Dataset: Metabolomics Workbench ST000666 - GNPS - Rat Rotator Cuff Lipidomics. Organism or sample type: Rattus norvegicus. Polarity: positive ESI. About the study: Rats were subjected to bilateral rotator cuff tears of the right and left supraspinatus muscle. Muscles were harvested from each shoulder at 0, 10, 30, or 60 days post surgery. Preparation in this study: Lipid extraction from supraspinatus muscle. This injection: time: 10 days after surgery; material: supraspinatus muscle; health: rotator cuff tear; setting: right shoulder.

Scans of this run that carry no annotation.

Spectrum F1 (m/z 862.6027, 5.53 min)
(184.0734 13)
(780.5533 19)
(804.5534 100)
(838.6027 6)
(862.6055 21)

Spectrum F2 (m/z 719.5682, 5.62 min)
(184.0732 67)
(692.5211 83)
(719.5651 100)

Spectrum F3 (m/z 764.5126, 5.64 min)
(184.0731 5)
(569.4537 14)
(621.4860 73)
(623.5020 37)
(693.4413 18)
(742.5343 15)
(752.5166 100)
(762.5063 57)
(762.5792 6)
(764.5191 97)

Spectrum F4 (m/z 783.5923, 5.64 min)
(184.0733 60)
(185.0763 13)
(186.0777 9)
(621.4889 7)
(623.4992 7)
(752.5215 11)
(762.5049 6)
(764.5201 17)
(768.4827 8)
(768.5511 100)

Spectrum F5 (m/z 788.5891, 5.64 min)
(184.0733 23)
(185.0759 2)
(647.5021 4)
(730.5372 100)
(768.5471 12)
(782.5585 2)
(783.5654 60)
(788.5903 23)

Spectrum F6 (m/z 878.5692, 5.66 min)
(184.0733 8)
(621.4839 2)
(643.4687 23)
(754.5445 5)
(767.4622 19)
(768.5583 3)
(804.5530 17)
(812.5578 14)
(826.5360 100)

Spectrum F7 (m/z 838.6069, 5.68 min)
(184.0739 13)
(780.5515 100)
(838.6050 18)

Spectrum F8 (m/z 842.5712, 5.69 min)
(184.0737 14)
(780.5534 100)
(784.5692 4)
(838.6011 6)
(842.5737 11)

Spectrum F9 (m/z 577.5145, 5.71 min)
(149.0929 2)
(165.0917 3)
(177.0905 7)
(233.1505 3)
(265.2509 2)
(401.3543 3)
(401.3796 2)
(429.3693 18)
(489.3948 26)
(577.5175 100)

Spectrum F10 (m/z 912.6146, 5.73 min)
(184.0739 69)
(341.3056 3)
(520.3416 2)
(651.5316 19)
(652.5359 99)
(718.5386 5)
(830.5685 100)
(854.5691 17)

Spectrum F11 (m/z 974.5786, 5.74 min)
(184.0731 13)
(651.5317 9)
(652.5363 58)
(718.5390 4)
(780.5502 100)
(830.5657 14)
(854.5687 11)
(912.5711 24)
(974.5782 24)

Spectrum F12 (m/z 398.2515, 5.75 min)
(55.0562 4)
(132.9969 23)
(162.9493 57)
(293.1749 51)
(294.1805 34)
(311.1850 35)
(319.1910 100)
(320.1981 35)
(338.2234 9)

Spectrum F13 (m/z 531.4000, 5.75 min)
(273.1867 52)
(293.1763 40)
(294.1902 40)
(311.1914 47)
(312.1943 47)
(319.1951 98)
(337.2008 55)
(345.2102 59)
(476.3243 50)
(477.3181 100)

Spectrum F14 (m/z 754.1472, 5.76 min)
(184.0730 38)
(547.4775 6)
(651.5327 100)
(688.4951 3)
(699.5825 7)
(717.5186 2)
(717.5871 70)

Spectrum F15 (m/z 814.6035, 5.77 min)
(184.0733 15)
(577.5194 3)
(595.4671 5)
(719.4586 4)
(756.5533 100)
(778.5349 24)
(814.6021 18)

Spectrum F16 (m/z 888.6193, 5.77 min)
(184.0737 13)
(628.5377 3)
(756.5545 23)
(830.5681 100)
(888.6216 18)

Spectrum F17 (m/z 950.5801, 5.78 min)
(184.0732 13)
(651.5336 27)
(756.5526 100)
(830.5693 11)
(911.5670 5)
(928.5447 9)
(950.5820 27)

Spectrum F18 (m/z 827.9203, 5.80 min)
(184.0735 23)
(603.5323 31)
(647.5002 32)
(703.5627 2)
(703.5919 2)
(730.5357 14)
(788.5524 100)

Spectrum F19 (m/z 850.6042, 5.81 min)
(184.0731 29)
(651.5332 97)
(653.5402 5)
(654.5435 4)
(655.5483 12)
(781.5569 6)
(782.5569 48)
(792.5530 100)
(840.5637 10)
(840.5996 7)

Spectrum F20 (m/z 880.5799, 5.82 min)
(184.0735 15)
(603.5339 100)
(651.5363 4)
(669.4854 12)
(792.5533 15)
(793.4788 10)
(794.5610 6)
(852.5491 56)
(863.5630 13)
(880.5847 99)

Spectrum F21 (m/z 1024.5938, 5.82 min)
(184.0731 17)
(603.5338 92)
(792.5574 4)
(793.4719 3)
(830.5677 100)
(852.5499 15)
(863.5621 9)
(880.5803 85)
(1024.5953 28)

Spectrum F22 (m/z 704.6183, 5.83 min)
(86.0984 3)
(125.0006 3)
(184.0731 100)
(185.0757 42)
(686.5656 13)
(702.3503 7)

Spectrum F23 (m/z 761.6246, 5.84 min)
(184.0729 43)
(311.2589 4)
(577.5164 57)
(597.4863 59)
(703.5738 100)
(704.5763 7)
(738.5053 47)
(749.5333 4)
(761.6218 11)

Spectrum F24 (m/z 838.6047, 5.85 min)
(184.0733 13)
(341.3051 3)
(627.5339 23)
(651.5336 10)
(652.5378 19)
(653.5405 90)
(671.5001 4)
(780.5531 100)
(806.5642 7)
(812.5438 15)

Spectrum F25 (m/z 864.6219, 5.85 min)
(184.0734 12)
(604.5374 4)
(653.5395 4)
(780.5507 5)
(806.5676 100)
(838.5543 2)
(858.5284 2)
(858.5853 3)
(864.6193 16)

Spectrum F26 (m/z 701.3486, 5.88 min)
(163.1170 7)
(177.0921 13)
(217.1546 4)
(367.3371 14)
(385.3459 100)
(429.3679 15)
(429.3874 7)
(489.3694 6)
(489.3935 32)
(489.4526 4)

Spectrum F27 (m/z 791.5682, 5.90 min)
(184.0747 77)
(502.3314 4)
(520.3401 4)
(605.5420 4)
(606.5446 12)
(648.5076 23)
(649.5093 28)
(650.5125 100)
(732.4661 3)
(782.5665 54)

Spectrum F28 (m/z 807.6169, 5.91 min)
(86.0990 3)
(125.0014 2)
(184.0744 100)
(185.0770 32)
(521.3434 2)
(650.5134 3)
(791.5363 3)
(805.0195 13)

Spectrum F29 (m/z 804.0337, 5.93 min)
(184.0736 20)
(604.5355 6)
(605.5413 27)
(647.5039 8)
(648.5051 16)
(649.5090 100)
(744.5516 4)
(745.5555 70)
(785.5782 15)
(790.5328 93)

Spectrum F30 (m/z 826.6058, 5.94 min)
(184.0736 23)
(627.5339 17)
(768.5527 100)
(818.5684 75)

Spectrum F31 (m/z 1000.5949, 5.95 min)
(184.0734 20)
(627.5338 18)
(768.5515 100)
(806.5675 97)
(818.5687 15)
(826.4690 3)
(826.5302 4)
(826.5871 28)
(1000.5876 29)

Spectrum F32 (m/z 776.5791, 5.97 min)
(184.0739 36)
(185.0771 4)
(591.5356 3)
(604.5349 3)
(635.5056 9)
(718.5367 26)
(745.5552 5)
(746.5600 100)
(776.5757 93)

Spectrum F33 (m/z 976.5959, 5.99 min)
(184.0736 18)
(655.5524 9)
(782.5684 100)
(840.6081 3)
(976.5964 16)

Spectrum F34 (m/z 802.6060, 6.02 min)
(184.0735 15)
(619.4682 2)
(647.5036 2)
(744.5529 100)
(802.5961 25)

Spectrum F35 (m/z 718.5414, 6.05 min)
(184.0735 50)
(573.4884 12)
(599.4991 5)
(706.5408 100)
(714.5415 81)
(718.5422 39)

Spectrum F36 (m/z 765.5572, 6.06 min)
(184.0737 15)
(337.2757 4)
(338.2778 2)
(599.5026 65)
(623.5020 10)
(624.5080 100)
(707.5383 2)
(740.5225 18)
(751.5641 4)

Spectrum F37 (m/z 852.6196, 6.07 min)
(653.5512 100)
(770.5674 20)
(794.5663 2)
(797.5815 4)
(838.5540 48)

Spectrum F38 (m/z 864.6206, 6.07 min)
(184.0738 14)
(653.5494 4)
(806.5688 100)
(838.5569 2)
(856.5842 7)
(864.6227 12)

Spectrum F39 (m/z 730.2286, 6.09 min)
(184.0729 61)
(185.0768 3)
(705.5898 100)

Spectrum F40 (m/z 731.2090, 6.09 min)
(184.0729 89)
(185.0757 10)
(186.0765 2)
(705.5885 100)
(729.5875 27)

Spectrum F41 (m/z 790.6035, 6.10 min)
(184.0730 22)
(649.5178 100)
(732.5520 42)
(771.5728 27)

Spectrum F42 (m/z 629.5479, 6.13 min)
(163.0147 1)
(313.2059 2)
(341.3041 3)
(367.1947 45)
(368.1917 2)
(419.2519 4)
(478.3274 31)
(479.3299 2)
(550.3311 1)
(629.5453 100)

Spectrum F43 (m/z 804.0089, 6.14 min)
(184.0728 78)
(699.5765 2)
(717.5901 100)
(782.5713 4)
(783.5699 4)

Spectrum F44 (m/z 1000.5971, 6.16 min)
(184.0723 6)
(623.5038 4)
(645.4849 22)
(769.4779 22)
(805.5535 7)
(806.5677 75)
(828.5472 100)
(1000.5942 8)

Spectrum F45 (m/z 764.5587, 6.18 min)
(184.0738 18)
(579.5334 13)
(623.5018 100)
(758.5682 8)

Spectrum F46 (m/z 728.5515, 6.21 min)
(184.0743 73)
(549.4938 100)
(587.5002 17)
(599.5148 3)
(690.5275 57)
(690.5577 24)
(728.5574 45)

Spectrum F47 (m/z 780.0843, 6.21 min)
(184.0748 3)
(290.2861 2)
(385.2742 63)
(388.2603 26)
(508.2860 3)
(631.5071 16)
(754.5179 2)
(758.5587 2)
(759.5687 2)
(772.5264 100)

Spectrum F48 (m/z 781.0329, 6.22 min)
(146.9815 3)
(184.0746 9)
(385.2730 39)
(388.2616 15)
(597.4824 7)
(631.5151 14)
(721.4735 14)
(759.5660 5)
(759.5963 3)
(772.5225 100)

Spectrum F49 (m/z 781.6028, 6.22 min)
(184.0733 37)
(385.2735 33)
(388.2647 12)
(597.4839 32)
(598.4845 30)
(631.5102 14)
(721.4714 32)
(722.4785 41)
(758.5685 14)
(772.5270 100)

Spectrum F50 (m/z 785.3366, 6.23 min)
(184.0741 100)
(185.0770 32)
(186.0783 20)
(598.4857 3)
(722.4760 4)
(772.5257 3)
(780.5518 7)
(781.5552 28)
(782.5693 4)
(783.0874 3)

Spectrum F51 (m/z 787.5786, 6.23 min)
(184.0740 21)
(185.0774 8)
(186.0790 5)
(784.5737 26)
(785.5780 100)
(787.5800 27)

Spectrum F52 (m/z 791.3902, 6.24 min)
(184.0733 34)
(185.0772 6)
(186.0788 3)
(650.5219 21)
(782.5677 20)
(784.5783 24)
(785.5787 100)
(786.5746 7)
(787.5005 4)
(787.5839 82)

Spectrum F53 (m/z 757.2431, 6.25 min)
(184.0737 100)
(185.0774 8)

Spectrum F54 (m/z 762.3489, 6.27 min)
(184.0744 100)
(185.0777 42)
(186.0785 33)
(187.0814 5)
(760.1703 2)
(760.5740 67)

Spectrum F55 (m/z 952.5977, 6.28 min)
(184.0745 46)
(758.5685 100)
(782.5674 40)
(952.5960 25)

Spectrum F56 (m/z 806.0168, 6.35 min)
(184.0744 100)
(185.0778 2)
(522.3571 3)
(747.5679 5)
(784.5845 39)

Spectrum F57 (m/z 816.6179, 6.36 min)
(184.0738 29)
(631.5591 4)
(747.5689 6)
(758.5668 100)
(784.5820 9)
(805.5588 13)
(806.5673 10)

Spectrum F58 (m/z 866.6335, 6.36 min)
(184.0741 23)
(758.5670 38)
(806.5758 2)
(808.5843 100)
(816.5925 18)
(866.6332 25)

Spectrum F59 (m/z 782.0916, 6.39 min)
(184.0746 56)
(185.0783 5)
(359.2588 5)
(361.2763 5)
(388.2616 4)
(390.2756 3)
(599.5024 10)
(607.5066 5)
(747.5710 5)
(748.5728 100)

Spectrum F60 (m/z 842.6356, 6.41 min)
(184.0742 17)
(655.5638 38)
(657.5721 6)
(782.5670 10)
(784.5829 100)
(820.5826 31)
(840.5745 18)
(842.6306 23)
